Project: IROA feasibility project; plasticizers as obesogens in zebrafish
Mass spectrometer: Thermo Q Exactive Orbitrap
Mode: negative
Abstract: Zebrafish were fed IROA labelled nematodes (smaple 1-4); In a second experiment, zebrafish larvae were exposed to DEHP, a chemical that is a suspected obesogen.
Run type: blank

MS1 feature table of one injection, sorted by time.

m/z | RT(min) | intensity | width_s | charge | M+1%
125.900 | 0.06 | 2.8e4 | 1 | - | -
271.973 | 0.06 | 2.8e4 | 1 | - | -
353.848 | 0.06 | 3.4e4 | 1 | - | -
205.937 | 0.06 | 2.8e4 | 1 | - | -
238.915 | 0.06 | 2.5e4 | 1 | - | -
140.986 | 0.06 | 2.2e4 | 1 | - | -
297.827 | 0.06 | 2.2e4 | 1 | - | -
120.939 | 0.06 | 1.4e4 | 1 | - | -
314.806 | 0.06 | 3.9e4 | 1 | - | -
618.761 | 0.06 | 3.8e4 | 1 | - | -
134.914 | 0.06 | 3.8e4 | 2 | - | -
90.933 | 0.06 | 3.8e4 | 1 | - | -
101.952 | 0.06 | 3.7e4 | 1 | - | -
142.942 | 0.06 | 3.6e4 | 2 | - | -
256.920 | 0.06 | 3.6e4 | 1 | - | -
394.817 | 0.06 | 3.4e4 | 2 | - | -
150.916 | 0.06 | 3.3e4 | 1 | - | -
215.010 | 0.06 | 3.2e4 | 1 | - | -
121.029 | 0.06 | 3.1e4 | 1 | - | -
130.875 | 0.06 | 3.0e4 | 1 | - | -
149.937 | 0.06 | 3.0e4 | 1 | - | -
466.747 | 0.06 | 2.8e4 | 3 | - | -
330.828 | 0.06 | 2.4e4 | 1 | - | -
402.852 | 0.06 | 2.2e4 | 1 | - | -
94.916 | 0.06 | 2.2e4 | 1 | - | -
104.929 | 0.06 | 2.2e4 | 3 | - | -
101.940 | 0.06 | 2.2e4 | 2 | - | -
195.897 | 0.06 | 1.9e4 | 1 | - | -
474.756 | 0.06 | 1.6e4 | 1 | - | -
92.928 | 0.06 | 1.5e4 | 1 | - | -
374.855 | 0.06 | 1.4e4 | 2 | - | -
342.853 | 0.06 | 1.3e4 | 1 | - | -
332.863 | 0.07 | 3.8e4 | 1 | - | -
627.725 | 0.07 | 3.6e4 | 1 | - | -
474.784 | 0.07 | 3.6e4 | 1 | - | -
700.647 | 0.07 | 3.5e4 | 1 | - | -
475.780 | 0.07 | 3.2e4 | 1 | - | -
78.958 | 0.07 | 2.6e4 | 4 | - | -
218.868 | 0.07 | 2.5e4 | 1 | - | -
311.863 | 0.07 | 2.4e4 | 1 | - | -
621.711 | 0.07 | 2.2e4 | 1 | - | -
294.869 | 0.07 | 2.0e4 | 1 | - | -
388.841 | 0.07 | 2.0e4 | 1 | - | -
624.707 | 0.07 | 1.9e4 | 1 | - | -
318.890 | 0.07 | 1.6e4 | 1 | - | -
141.943 | 0.07 | 3.5e4 | 3 | - | -
152.905 | 0.07 | 3.0e4 | 2 | - | -
479.792 | 0.07 | 2.8e4 | 1 | - | -
331.863 | 0.07 | 2.6e4 | 2 | - | -
442.750 | 0.07 | 2.3e4 | 2 | - | -
296.820 | 0.07 | 2.2e4 | 1 | - | -
118.943 | 0.07 | 2.0e4 | 2 | - | -
560.685 | 0.07 | 1.9e4 | 1 | - | -
339.825 | 0.07 | 1.4e4 | 1 | - | -
410.814 | 0.07 | 8.6e3 | 2 | - | -
185.950 | 0.08 | 3.9e4 | 1 | - | -
159.934 | 0.08 | 3.6e4 | 2 | - | -
323.831 | 0.08 | 3.4e4 | 2 | - | -
171.934 | 0.08 | 3.3e4 | 3 | - | -
183.934 | 0.08 | 2.5e4 | 1 | - | -
247.871 | 0.08 | 2.3e4 | 1 | - | -
237.898 | 0.08 | 2.3e4 | 2 | - | -
233.933 | 0.08 | 1.9e4 | 1 | - | -
115.999 | 0.08 | 1.8e4 | 6 | - | -
112.004 | 0.08 | 1.7e4 | 2 | - | -
158.010 | 0.08 | 1.5e4 | 1 | - | -
670.660 | 0.08 | 1.4e4 | 1 | - | -
279.860 | 0.08 | 1.4e4 | 2 | - | -
218.923 | 0.08 | 1.3e4 | 3 | - | -
175.920 | 0.08 | 1.1e4 | 1 | - | -
229.939 | 0.08 | 9.9e3 | 1 | - | -
169.918 | 0.08 | 3.6e4 | 3 | - | -
402.829 | 0.08 | 3.2e4 | 5 | - | -
263.866 | 0.08 | 3.0e4 | 2 | - | -
142.927 | 0.08 | 2.9e4 | 4 | - | -
217.860 | 0.08 | 2.9e4 | 1 | - | -
375.834 | 0.08 | 2.8e4 | 1 | - | -
544.692 | 0.08 | 2.8e4 | 3 | - | -
175.905 | 0.08 | 2.4e4 | 5 | - | -
255.916 | 0.08 | 2.3e4 | 4 | - | -
231.905 | 0.08 | 2.2e4 | 4 | - | -
287.830 | 0.08 | 2.2e4 | 3 | - | -
321.901 | 0.08 | 2.0e4 | 6 | - | -
216.908 | 0.08 | 1.9e4 | 2 | - | -
303.868 | 0.08 | 1.6e4 | 3 | - | -
386.814 | 0.08 | 1.6e4 | 3 | - | -
377.318 | 0.08 | 1.5e4 | 1 | - | -
291.861 | 0.08 | 1.5e4 | 1 | - | -
192.909 | 0.08 | 1.4e4 | 3 | - | -
332.321 | 0.08 | 1.4e4 | 1 | - | -
396.763 | 0.08 | 1.4e4 | 3 | - | -
459.768 | 0.08 | 1.3e4 | 2 | - | -
151.941 | 0.08 | 1.2e4 | 2 | - | -
98.906 | 0.08 | 1.1e4 | 2 | - | -
548.760 | 0.08 | 1.1e4 | 3 | - | -
449.776 | 0.08 | 1.0e4 | 2 | - | -
229.899 | 0.08 | 9.4e3 | 3 | - | -
198.944 | 0.08 | 6.9e3 | 2 | - | -
393.801 | 0.08 | 5.4e3 | 1 | - | -
324.814 | 0.08 | 3.9e4 | 4 | - | -
